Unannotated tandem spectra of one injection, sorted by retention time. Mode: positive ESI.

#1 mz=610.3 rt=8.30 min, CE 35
masses = [174.1, 195.1, 236.2, 365.2, 366.2, 368.2, 397.2, 398.3, 436.2, 448.2, 449.2, 577.2, 578.3, 592.3]
heights = [3, 17, 11, 14, 5, 12, 96, 24, 13, 100, 23, 21, 8, 3]

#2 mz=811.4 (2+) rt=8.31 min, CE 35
masses = [665.7, 666.4, 680.0, 681.0, 722.6, 736.5, 737.4, 788.1, 1065.4, 1066.4, 1164.5, 1165.5, 1221.5, 1222.5]
heights = [11, 18, 70, 11, 14, 100, 22, 14, 7, 7, 19, 14, 9, 10]

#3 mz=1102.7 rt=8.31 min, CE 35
masses = [391.3, 485.3, 486.2, 487.2, 607.4, 608.4, 647.3, 648.2, 665.2, 666.2, 892.3, 893.3, 1044.4, 1084.5]
heights = [8, 11, 27, 10, 11, 8, 11, 23, 71, 100, 14, 10, 38, 38]

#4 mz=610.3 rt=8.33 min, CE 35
masses = [174.2, 195.1, 236.1, 365.2, 366.2, 368.2, 397.3, 398.2, 436.1, 448.2, 449.2, 577.2, 578.3, 592.3]
heights = [4, 20, 9, 14, 6, 10, 100, 27, 13, 100, 24, 27, 11, 3]

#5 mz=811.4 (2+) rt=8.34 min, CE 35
masses = [665.8, 666.5, 679.8, 680.4, 722.7, 727.9, 736.6, 737.5, 788.1, 1065.4, 1164.5, 1165.5, 1221.5, 1222.4]
heights = [14, 16, 26, 45, 18, 8, 100, 19, 14, 7, 15, 15, 10, 9]

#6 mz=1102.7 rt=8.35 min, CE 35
masses = [339.3, 485.3, 486.3, 608.2, 647.2, 648.4, 665.3, 666.3, 892.2, 893.3, 971.5, 1043.7, 1044.5, 1084.5]
heights = [9, 12, 35, 7, 22, 33, 99, 100, 10, 8, 7, 8, 26, 41]

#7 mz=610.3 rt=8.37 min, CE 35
masses = [174.2, 195.1, 236.1, 365.2, 366.3, 368.1, 397.2, 398.2, 436.2, 448.2, 449.2, 577.2, 578.2, 592.3]
heights = [4, 17, 7, 14, 5, 10, 93, 24, 12, 100, 24, 20, 10, 3]

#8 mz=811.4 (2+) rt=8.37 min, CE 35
masses = [666.1, 679.7, 680.4, 722.6, 728.1, 736.6, 737.5, 788.1, 793.6, 1065.3, 1164.4, 1165.5, 1221.5, 1222.5]
heights = [25, 27, 47, 19, 8, 100, 17, 13, 9, 8, 19, 15, 9, 11]

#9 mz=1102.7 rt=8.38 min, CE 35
masses = [339.1, 485.3, 486.2, 504.1, 607.2, 608.3, 647.3, 648.2, 665.3, 666.3, 892.2, 893.3, 1044.4, 1084.4]
heights = [7, 10, 15, 7, 11, 13, 26, 21, 82, 100, 8, 12, 25, 31]

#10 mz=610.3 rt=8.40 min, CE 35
masses = [174.2, 195.2, 236.2, 365.2, 366.3, 368.2, 397.3, 398.3, 434.2, 436.0, 448.2, 449.2, 577.2, 578.3]
heights = [3, 18, 9, 14, 6, 10, 97, 25, 4, 12, 100, 20, 20, 9]

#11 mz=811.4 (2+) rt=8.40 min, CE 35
masses = [666.4, 680.2, 680.9, 722.7, 723.5, 736.7, 737.5, 788.4, 1065.5, 1066.3, 1164.7, 1165.6, 1166.5, 1222.4]
heights = [27, 67, 25, 20, 8, 100, 26, 26, 9, 10, 19, 19, 10, 15]

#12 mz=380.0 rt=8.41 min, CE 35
masses = [310.1, 311.2, 312.0]
heights = [12, 45, 100]

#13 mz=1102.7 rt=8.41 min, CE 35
masses = [485.3, 486.4, 487.2, 607.1, 608.2, 633.0, 647.2, 648.2, 665.2, 666.3, 892.4, 893.4, 1044.3, 1084.4]
heights = [17, 26, 7, 11, 16, 8, 11, 28, 75, 100, 17, 9, 37, 27]

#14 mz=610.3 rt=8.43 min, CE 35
masses = [195.2, 224.3, 236.2, 365.2, 366.3, 368.2, 397.2, 398.2, 436.0, 448.2, 449.3, 577.2, 578.3, 592.2]
heights = [16, 3, 10, 13, 5, 9, 97, 23, 14, 100, 25, 23, 9, 3]

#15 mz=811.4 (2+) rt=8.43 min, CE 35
masses = [666.1, 680.1, 681.0, 722.7, 736.2, 736.9, 737.5, 788.3, 1065.3, 1164.4, 1165.5, 1166.5, 1221.4, 1222.5]
heights = [29, 100, 20, 27, 46, 88, 33, 15, 9, 23, 24, 9, 10, 15]

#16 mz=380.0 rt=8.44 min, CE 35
masses = [310.1, 311.1, 312.0]
heights = [11, 38, 100]

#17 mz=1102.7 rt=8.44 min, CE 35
masses = [485.2, 486.2, 607.4, 608.3, 632.7, 647.3, 648.3, 665.2, 666.2, 892.3, 893.4, 1044.3, 1084.0, 1084.6]
heights = [16, 19, 9, 14, 6, 23, 27, 69, 100, 8, 6, 24, 9, 34]

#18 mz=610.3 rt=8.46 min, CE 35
masses = [195.1, 236.2, 348.2, 365.2, 366.3, 368.2, 397.2, 398.3, 436.1, 448.1, 449.2, 577.2, 578.3, 592.3]
heights = [17, 8, 3, 13, 5, 11, 100, 23, 13, 93, 24, 25, 9, 3]

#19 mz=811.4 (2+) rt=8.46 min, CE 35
masses = [665.7, 666.5, 680.1, 680.9, 722.6, 728.0, 736.6, 737.4, 788.1, 1065.3, 1164.5, 1165.5, 1221.4, 1222.5]
heights = [9, 19, 65, 16, 15, 8, 100, 15, 16, 9, 18, 16, 10, 7]

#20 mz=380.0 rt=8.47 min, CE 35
masses = [310.1, 311.2, 312.0]
heights = [7, 30, 100]

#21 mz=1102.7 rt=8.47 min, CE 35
masses = [339.3, 485.5, 486.4, 504.1, 608.3, 647.2, 648.2, 665.1, 666.2, 892.3, 893.2, 989.2, 1044.3, 1084.4]
heights = [10, 16, 18, 9, 9, 9, 26, 58, 100, 10, 11, 8, 32, 27]

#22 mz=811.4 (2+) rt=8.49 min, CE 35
masses = [666.1, 680.1, 680.9, 722.6, 728.0, 736.6, 737.5, 788.1, 1065.4, 1066.4, 1164.4, 1165.4, 1221.5, 1222.5]
heights = [21, 69, 16, 18, 7, 100, 19, 15, 8, 7, 19, 14, 9, 9]

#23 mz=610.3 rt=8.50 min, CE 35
masses = [174.2, 195.1, 236.3, 365.2, 366.3, 368.2, 397.2, 398.3, 434.2, 436.0, 448.2, 449.2, 577.2, 578.3]
heights = [3, 18, 8, 15, 5, 11, 92, 24, 3, 14, 100, 22, 22, 8]

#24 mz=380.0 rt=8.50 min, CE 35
masses = [310.1, 311.2, 312.0]
heights = [10, 44, 100]

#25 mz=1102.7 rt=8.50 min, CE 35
masses = [338.9, 485.1, 486.2, 598.2, 608.2, 647.4, 648.4, 665.2, 666.3, 892.4, 893.3, 971.3, 1044.2, 1084.5]
heights = [6, 10, 14, 5, 9, 16, 20, 69, 100, 12, 6, 7, 37, 29]

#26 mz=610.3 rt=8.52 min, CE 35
masses = [195.1, 236.2, 336.2, 365.2, 366.2, 368.1, 397.2, 398.2, 434.2, 436.2, 448.2, 449.2, 577.2, 578.2]
heights = [20, 9, 4, 14, 5, 11, 100, 26, 4, 13, 98, 24, 23, 9]

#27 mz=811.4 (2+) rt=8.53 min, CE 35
masses = [666.1, 680.1, 680.9, 722.7, 727.9, 736.6, 737.4, 788.3, 793.7, 1065.4, 1066.5, 1164.4, 1165.4, 1222.5]
heights = [19, 61, 17, 13, 9, 100, 29, 10, 9, 8, 9, 12, 19, 11]

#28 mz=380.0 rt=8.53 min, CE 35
masses = [310.0, 311.2, 312.0]
heights = [9, 43, 100]

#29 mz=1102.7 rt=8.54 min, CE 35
masses = [485.3, 486.2, 487.2, 607.2, 608.2, 647.1, 648.3, 665.3, 666.3, 892.3, 893.2, 989.5, 1044.3, 1084.6]
heights = [16, 18, 8, 8, 8, 20, 26, 82, 100, 10, 10, 8, 41, 37]

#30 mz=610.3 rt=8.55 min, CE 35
masses = [174.1, 195.1, 224.2, 236.3, 365.2, 366.3, 368.1, 397.2, 398.3, 436.1, 448.1, 449.2, 577.2, 578.3]
heights = [4, 18, 3, 8, 15, 7, 11, 98, 27, 14, 100, 24, 25, 11]

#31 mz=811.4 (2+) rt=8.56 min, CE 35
masses = [666.1, 680.0, 680.9, 722.4, 723.1, 736.6, 737.4, 788.1, 793.6, 1065.4, 1066.4, 1164.5, 1165.5, 1221.5]
heights = [25, 61, 15, 14, 11, 100, 25, 18, 7, 9, 7, 18, 15, 10]

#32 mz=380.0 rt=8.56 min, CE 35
masses = [310.1, 311.2, 312.0]
heights = [13, 47, 100]

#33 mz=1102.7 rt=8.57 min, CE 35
masses = [485.3, 486.2, 487.2, 607.2, 608.3, 647.3, 648.3, 665.2, 666.3, 892.2, 893.3, 1043.8, 1044.4, 1084.5]
heights = [16, 21, 13, 9, 9, 18, 28, 81, 100, 9, 11, 8, 30, 32]

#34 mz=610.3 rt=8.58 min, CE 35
masses = [174.1, 195.1, 236.2, 365.2, 366.2, 368.2, 397.2, 398.2, 436.1, 437.2, 448.2, 449.2, 577.2, 578.2]
heights = [4, 19, 9, 14, 5, 12, 100, 28, 17, 4, 98, 26, 23, 9]

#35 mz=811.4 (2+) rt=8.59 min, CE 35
masses = [666.1, 680.1, 681.0, 722.3, 723.0, 736.5, 737.4, 788.1, 793.1, 1065.3, 1164.5, 1165.5, 1221.5, 1222.5]
heights = [25, 66, 9, 9, 12, 100, 14, 16, 7, 8, 20, 14, 10, 8]

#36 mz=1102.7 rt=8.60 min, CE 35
masses = [339.3, 485.4, 486.2, 607.3, 608.3, 647.1, 648.3, 665.2, 666.2, 892.3, 893.3, 989.2, 1044.4, 1084.4]
heights = [6, 16, 25, 9, 8, 7, 21, 81, 100, 7, 7, 7, 27, 41]

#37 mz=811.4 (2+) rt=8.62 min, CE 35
masses = [666.1, 679.7, 680.4, 722.7, 727.9, 736.6, 737.4, 788.6, 793.6, 1065.5, 1066.4, 1164.4, 1165.5, 1222.4]
heights = [22, 28, 50, 22, 9, 100, 20, 15, 15, 8, 9, 18, 21, 14]

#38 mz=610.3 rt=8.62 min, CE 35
masses = [174.1, 195.1, 236.1, 365.2, 366.2, 368.2, 397.2, 398.2, 436.2, 448.1, 449.2, 577.2, 578.2, 592.1]
heights = [4, 17, 11, 15, 5, 12, 98, 23, 13, 100, 23, 26, 9, 3]

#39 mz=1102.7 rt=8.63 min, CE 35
masses = [485.2, 486.1, 487.1, 608.3, 633.2, 647.3, 648.4, 665.3, 666.2, 835.2, 892.7, 893.5, 1044.3, 1084.6]
heights = [13, 16, 6, 11, 8, 20, 17, 70, 100, 6, 11, 6, 33, 26]

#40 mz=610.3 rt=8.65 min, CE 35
masses = [174.0, 195.1, 224.2, 236.2, 365.2, 366.2, 368.2, 397.2, 398.2, 436.1, 448.2, 449.2, 577.2, 578.3]
heights = [4, 17, 3, 8, 14, 5, 11, 99, 23, 14, 100, 20, 23, 7]

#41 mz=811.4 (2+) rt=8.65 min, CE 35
masses = [666.1, 680.1, 680.9, 722.6, 736.6, 737.5, 788.1, 793.1, 1065.4, 1066.4, 1164.4, 1165.4, 1221.5, 1222.5]
heights = [24, 68, 15, 17, 100, 21, 13, 9, 8, 8, 18, 21, 10, 11]

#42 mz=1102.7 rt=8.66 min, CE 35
masses = [339.1, 485.4, 486.2, 607.3, 608.3, 647.2, 648.3, 665.2, 666.3, 892.4, 893.3, 989.3, 1044.4, 1084.5]
heights = [9, 13, 22, 7, 11, 19, 21, 82, 100, 7, 10, 6, 32, 43]

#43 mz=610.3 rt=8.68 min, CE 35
masses = [195.1, 236.1, 365.3, 366.3, 368.2, 397.2, 398.2, 434.2, 436.1, 448.1, 449.2, 577.2, 578.2, 592.2]
heights = [17, 11, 14, 6, 11, 99, 24, 3, 13, 100, 21, 26, 7, 4]

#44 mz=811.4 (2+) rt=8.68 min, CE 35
masses = [666.0, 680.0, 680.9, 722.3, 723.1, 727.7, 736.6, 737.4, 788.5, 1065.4, 1164.5, 1165.5, 1221.5, 1222.5]
heights = [21, 63, 14, 7, 17, 7, 100, 16, 11, 8, 19, 14, 9, 9]

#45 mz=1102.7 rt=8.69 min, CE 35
masses = [339.0, 485.3, 486.3, 505.3, 608.3, 647.4, 648.4, 665.2, 666.2, 893.4, 989.3, 1043.8, 1044.4, 1084.5]
heights = [9, 14, 20, 7, 7, 15, 20, 67, 100, 5, 7, 7, 27, 36]

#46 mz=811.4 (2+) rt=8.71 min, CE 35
masses = [665.8, 666.5, 680.1, 680.9, 722.6, 736.3, 736.9, 788.1, 793.7, 1065.4, 1164.4, 1165.4, 1221.4, 1222.5]
heights = [18, 21, 94, 23, 24, 62, 100, 22, 12, 13, 27, 21, 13, 11]

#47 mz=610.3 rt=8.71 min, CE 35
masses = [195.1, 224.2, 236.2, 365.2, 366.2, 368.1, 397.2, 398.3, 434.2, 436.2, 448.2, 449.2, 577.3, 578.3]
heights = [19, 3, 8, 14, 5, 13, 99, 24, 3, 12, 100, 25, 26, 8]

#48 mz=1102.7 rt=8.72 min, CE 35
masses = [485.2, 486.2, 504.1, 537.4, 608.2, 647.2, 648.3, 665.2, 666.3, 835.3, 892.3, 989.2, 1044.2, 1084.5]
heights = [7, 19, 8, 7, 13, 20, 35, 60, 100, 8, 9, 9, 28, 34]

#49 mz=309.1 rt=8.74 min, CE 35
masses = [116.1, 144.1, 162.1, 163.1, 179.1, 180.1, 233.0, 234.1, 272.1, 290.0, 291.1]
heights = [1, 3, 27, 1, 100, 5, 16, 1, 1, 6, 2]

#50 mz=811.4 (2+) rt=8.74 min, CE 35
masses = [666.1, 680.0, 681.0, 722.6, 736.5, 737.4, 788.0, 793.0, 1065.4, 1066.4, 1164.4, 1165.4, 1221.6, 1222.5]
heights = [21, 81, 12, 19, 100, 23, 12, 9, 9, 8, 19, 15, 11, 9]

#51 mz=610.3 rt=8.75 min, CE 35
masses = [174.3, 195.1, 236.2, 365.2, 366.3, 368.2, 397.2, 398.2, 436.1, 448.2, 449.2, 577.2, 578.2, 592.3]
heights = [4, 18, 9, 14, 5, 12, 98, 23, 12, 100, 21, 24, 10, 3]

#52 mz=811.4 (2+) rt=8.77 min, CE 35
masses = [666.1, 679.7, 680.4, 722.6, 727.9, 736.2, 737.0, 788.4, 793.2, 1065.4, 1164.5, 1165.5, 1221.5, 1222.4]
heights = [32, 48, 58, 27, 14, 65, 100, 21, 11, 10, 30, 20, 14, 13]

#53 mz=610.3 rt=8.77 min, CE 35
masses = [174.1, 195.1, 236.2, 365.2, 366.3, 368.2, 397.2, 398.2, 434.2, 436.2, 448.2, 449.2, 577.2, 578.2]
heights = [3, 18, 9, 15, 6, 11, 100, 25, 4, 11, 100, 24, 24, 10]

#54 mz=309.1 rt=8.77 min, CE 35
masses = [116.2, 144.0, 162.1, 163.1, 179.1, 180.1, 233.1, 234.1, 244.0, 245.1, 272.1, 280.0, 290.1, 291.1]
heights = [1, 3, 26, 3, 100, 9, 15, 3, 1, 2, 1, 2, 6, 2]

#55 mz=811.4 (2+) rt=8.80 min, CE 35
masses = [666.2, 667.0, 680.1, 680.9, 723.1, 736.7, 737.5, 788.4, 1065.4, 1066.3, 1164.4, 1165.4, 1166.6, 1222.5]
heights = [22, 7, 57, 19, 17, 100, 27, 16, 7, 8, 8, 19, 8, 11]

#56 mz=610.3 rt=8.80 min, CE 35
masses = [174.2, 195.1, 236.2, 348.2, 365.2, 366.2, 368.2, 397.2, 398.2, 436.2, 448.2, 449.2, 577.2, 578.2]
heights = [3, 18, 9, 3, 13, 5, 11, 100, 23, 12, 98, 23, 25, 8]

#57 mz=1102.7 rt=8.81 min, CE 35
masses = [485.4, 486.3, 607.3, 608.2, 647.3, 648.2, 665.2, 666.3, 746.5, 892.2, 893.2, 1043.9, 1044.5, 1084.4]
heights = [12, 16, 10, 9, 20, 21, 58, 100, 8, 13, 11, 8, 39, 41]

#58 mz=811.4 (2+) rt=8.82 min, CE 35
masses = [666.1, 679.7, 680.5, 722.6, 727.6, 736.6, 737.4, 787.7, 788.5, 1065.4, 1164.4, 1165.4, 1221.5, 1222.5]
heights = [23, 33, 47, 20, 6, 100, 19, 7, 17, 9, 20, 19, 11, 9]

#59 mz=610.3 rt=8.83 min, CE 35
masses = [174.1, 195.2, 236.2, 365.2, 366.2, 368.2, 397.2, 398.2, 436.2, 437.1, 448.2, 449.2, 577.2, 578.2]
heights = [4, 18, 11, 12, 5, 10, 94, 24, 11, 4, 100, 25, 24, 10]

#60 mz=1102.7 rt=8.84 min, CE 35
masses = [339.2, 485.2, 486.3, 608.3, 647.3, 648.3, 665.2, 666.3, 892.4, 893.5, 989.5, 1043.8, 1044.4, 1084.5]
heights = [10, 18, 23, 13, 21, 31, 82, 100, 9, 8, 8, 10, 24, 59]

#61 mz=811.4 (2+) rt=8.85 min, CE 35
masses = [665.8, 666.5, 680.1, 681.0, 722.3, 723.0, 736.5, 737.4, 788.1, 1065.4, 1164.5, 1165.5, 1221.4, 1222.5]
heights = [12, 18, 70, 18, 10, 12, 100, 23, 17, 10, 20, 14, 11, 10]

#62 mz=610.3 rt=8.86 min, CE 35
masses = [174.1, 195.2, 236.1, 365.2, 366.1, 368.1, 397.2, 398.3, 436.1, 448.2, 449.2, 577.2, 578.2, 592.2]
heights = [3, 17, 9, 14, 5, 12, 100, 25, 13, 100, 25, 22, 9, 3]

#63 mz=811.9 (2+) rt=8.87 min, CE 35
masses = [666.0, 667.0, 680.1, 680.9, 723.0, 736.7, 737.5, 788.6, 793.6, 1066.4, 1164.6, 1165.5, 1166.5, 1222.5]
heights = [18, 13, 64, 30, 24, 100, 61, 21, 9, 10, 13, 22, 13, 13]

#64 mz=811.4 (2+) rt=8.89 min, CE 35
masses = [666.1, 679.7, 680.5, 722.6, 736.3, 737.0, 788.0, 793.2, 1065.4, 1066.4, 1164.4, 1165.5, 1221.5, 1222.5]
heights = [40, 60, 80, 33, 89, 100, 27, 13, 18, 12, 33, 28, 19, 15]

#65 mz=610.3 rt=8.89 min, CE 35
masses = [174.2, 195.1, 224.1, 236.1, 365.2, 366.2, 368.1, 397.2, 398.2, 436.1, 448.2, 449.3, 577.2, 578.3]
heights = [5, 20, 3, 10, 14, 5, 10, 97, 26, 14, 100, 26, 22, 12]

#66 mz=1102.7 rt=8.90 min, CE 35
masses = [339.2, 485.3, 486.3, 487.2, 607.3, 608.2, 647.2, 648.2, 665.2, 666.3, 892.2, 989.3, 1044.5, 1084.5]
heights = [9, 8, 15, 7, 10, 6, 12, 28, 64, 100, 10, 7, 34, 31]

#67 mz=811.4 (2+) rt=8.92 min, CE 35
masses = [666.1, 679.8, 680.5, 722.6, 728.0, 736.3, 737.0, 788.1, 793.1, 1065.4, 1164.5, 1165.5, 1221.4, 1222.5]
heights = [37, 59, 73, 33, 9, 100, 94, 27, 13, 16, 36, 25, 17, 14]

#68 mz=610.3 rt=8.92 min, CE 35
masses = [195.1, 224.1, 236.2, 365.2, 366.2, 368.2, 369.3, 397.2, 398.2, 436.1, 448.2, 449.2, 577.2, 578.2]
heights = [18, 3, 9, 13, 5, 12, 3, 97, 23, 14, 100, 22, 23, 9]

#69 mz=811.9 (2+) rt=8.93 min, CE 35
masses = [666.2, 667.0, 680.2, 681.0, 723.0, 728.1, 736.7, 737.4, 788.5, 1066.4, 1164.4, 1165.4, 1166.5, 1222.5]
heights = [22, 14, 64, 33, 24, 11, 100, 55, 23, 11, 13, 23, 13, 13]

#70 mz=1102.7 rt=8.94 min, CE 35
masses = [339.0, 391.2, 485.2, 486.2, 487.4, 504.5, 608.3, 647.2, 648.3, 665.2, 666.3, 989.4, 1044.3, 1084.5]
heights = [9, 7, 21, 19, 7, 8, 11, 24, 37, 83, 100, 8, 38, 65]

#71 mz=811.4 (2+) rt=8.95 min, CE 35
masses = [666.2, 680.2, 681.0, 722.8, 728.0, 736.7, 737.4, 788.5, 793.6, 1066.5, 1164.4, 1165.5, 1166.5, 1222.5]
heights = [25, 62, 16, 19, 9, 100, 33, 16, 10, 8, 14, 23, 11, 14]

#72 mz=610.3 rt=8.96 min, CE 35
masses = [174.2, 195.1, 236.2, 365.2, 366.2, 368.2, 397.2, 398.2, 434.2, 436.1, 448.2, 449.2, 577.2, 578.2]
heights = [3, 16, 10, 13, 6, 12, 100, 23, 4, 14, 98, 22, 23, 8]

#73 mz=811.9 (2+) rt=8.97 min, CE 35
masses = [666.3, 667.0, 680.3, 681.0, 722.8, 736.8, 737.5, 788.3, 789.0, 793.6, 1164.5, 1165.5, 1166.4, 1222.5]
heights = [23, 10, 70, 28, 16, 100, 47, 13, 11, 10, 10, 27, 12, 14]

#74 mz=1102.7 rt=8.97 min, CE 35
masses = [339.2, 485.5, 486.3, 487.3, 504.5, 607.4, 608.3, 647.2, 648.2, 665.2, 666.2, 893.3, 1044.3, 1084.5]
heights = [10, 13, 13, 5, 10, 6, 7, 23, 19, 70, 100, 11, 32, 50]

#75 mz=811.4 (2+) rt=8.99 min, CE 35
masses = [666.1, 679.8, 680.5, 722.6, 728.0, 736.2, 736.9, 788.1, 793.3, 1065.4, 1164.5, 1165.5, 1221.5, 1222.5]
heights = [32, 55, 58, 28, 10, 78, 100, 25, 20, 13, 30, 21, 17, 12]

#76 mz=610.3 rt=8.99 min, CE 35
masses = [174.1, 195.1, 236.1, 365.2, 366.2, 368.2, 397.2, 398.3, 436.1, 448.2, 449.2, 577.2, 578.3, 592.3]
heights = [4, 19, 10, 14, 5, 10, 99, 22, 16, 100, 23, 24, 8, 4]

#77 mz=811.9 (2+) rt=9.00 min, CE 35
masses = [666.2, 667.0, 680.2, 681.0, 722.7, 723.6, 736.7, 737.4, 788.5, 793.6, 1066.4, 1164.6, 1165.5, 1222.5]
heights = [20, 12, 66, 30, 18, 9, 100, 48, 22, 12, 12, 14, 21, 12]

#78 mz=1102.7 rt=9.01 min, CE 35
masses = [339.1, 485.4, 486.3, 487.3, 607.2, 608.2, 647.2, 648.3, 665.2, 666.3, 989.4, 1043.9, 1044.5, 1084.4]
heights = [7, 12, 15, 13, 11, 11, 20, 32, 81, 100, 8, 10, 31, 42]

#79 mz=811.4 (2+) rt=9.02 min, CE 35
masses = [666.1, 680.0, 681.0, 722.6, 736.6, 737.5, 788.2, 793.3, 1065.4, 1066.4, 1164.5, 1165.5, 1221.5, 1222.4]
heights = [23, 79, 13, 15, 100, 23, 14, 6, 8, 6, 18, 14, 8, 11]

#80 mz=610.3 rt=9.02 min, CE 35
masses = [174.1, 195.1, 236.2, 365.2, 366.3, 368.1, 397.2, 398.2, 434.1, 436.1, 448.2, 449.2, 577.3, 578.4]
heights = [3, 18, 9, 15, 5, 11, 100, 23, 3, 12, 96, 25, 23, 7]

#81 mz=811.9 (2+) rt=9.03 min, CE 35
masses = [666.2, 667.0, 680.2, 681.0, 722.8, 723.5, 736.7, 737.4, 788.5, 794.0, 1164.6, 1165.5, 1166.5, 1222.5]
heights = [22, 14, 70, 35, 18, 10, 100, 59, 28, 10, 13, 26, 13, 16]

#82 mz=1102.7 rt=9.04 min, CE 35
masses = [339.2, 391.2, 485.3, 486.3, 487.6, 504.2, 608.3, 647.2, 648.3, 665.2, 666.3, 893.2, 1044.4, 1084.6]
heights = [10, 9, 11, 15, 6, 6, 12, 20, 27, 65, 100, 8, 27, 46]

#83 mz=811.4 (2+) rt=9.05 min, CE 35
masses = [666.1, 680.1, 681.0, 722.6, 736.2, 737.0, 788.1, 793.1, 1065.3, 1066.3, 1164.5, 1165.5, 1221.5, 1222.5]
heights = [35, 100, 17, 26, 70, 96, 25, 10, 13, 10, 24, 23, 14, 11]

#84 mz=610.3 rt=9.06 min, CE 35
masses = [195.1, 236.3, 348.2, 365.2, 366.2, 368.1, 397.2, 398.2, 436.1, 437.1, 448.2, 449.2, 577.2, 578.3]
heights = [17, 8, 3, 15, 5, 11, 96, 29, 14, 3, 100, 26, 22, 9]

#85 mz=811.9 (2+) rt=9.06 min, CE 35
masses = [666.2, 667.0, 680.2, 680.9, 722.8, 723.5, 736.7, 737.4, 788.5, 1066.4, 1164.6, 1165.5, 1166.5, 1222.5]
heights = [23, 12, 71, 37, 18, 10, 100, 54, 25, 14, 14, 23, 13, 13]

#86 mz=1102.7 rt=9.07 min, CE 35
masses = [339.2, 485.2, 486.2, 487.2, 504.3, 607.4, 647.2, 648.3, 665.3, 666.2, 892.3, 989.1, 1044.5, 1084.5]
heights = [11, 11, 23, 7, 7, 6, 16, 28, 73, 100, 11, 6, 36, 37]

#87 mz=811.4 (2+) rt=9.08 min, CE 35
masses = [665.8, 666.5, 680.0, 680.9, 722.7, 727.7, 736.2, 737.0, 788.0, 1065.4, 1164.5, 1165.5, 1221.4, 1222.5]
heights = [18, 21, 100, 20, 22, 11, 63, 95, 23, 12, 26, 20, 15, 14]

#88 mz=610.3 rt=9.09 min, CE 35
masses = [174.2, 195.2, 236.2, 365.2, 366.3, 368.2, 397.2, 398.2, 434.1, 436.2, 448.2, 449.2, 577.3, 578.3]
heights = [3, 18, 8, 14, 5, 11, 98, 25, 3, 11, 100, 24, 22, 10]

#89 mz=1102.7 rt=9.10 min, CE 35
masses = [338.9, 340.1, 485.4, 486.2, 504.2, 608.3, 647.3, 648.4, 665.2, 666.3, 893.4, 989.4, 1044.3, 1084.6]
heights = [7, 7, 13, 15, 7, 8, 17, 22, 63, 100, 7, 8, 43, 43]

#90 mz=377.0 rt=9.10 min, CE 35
masses = [308.0, 309.0]
heights = [54, 100]

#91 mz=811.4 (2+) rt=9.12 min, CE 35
masses = [665.8, 666.5, 680.1, 681.0, 722.3, 723.0, 736.6, 737.5, 788.1, 1065.4, 1164.5, 1165.5, 1221.4, 1222.4]
heights = [10, 16, 66, 14, 8, 15, 100, 16, 14, 8, 17, 16, 8, 9]

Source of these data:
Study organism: Spinacia oleracea
Instrument: LTQ-FT (Thermo Fisher Scientific)
Sample: treatment: no film; organism: Spinacia oleracea; tissue: leaf; cultivar: Nihon
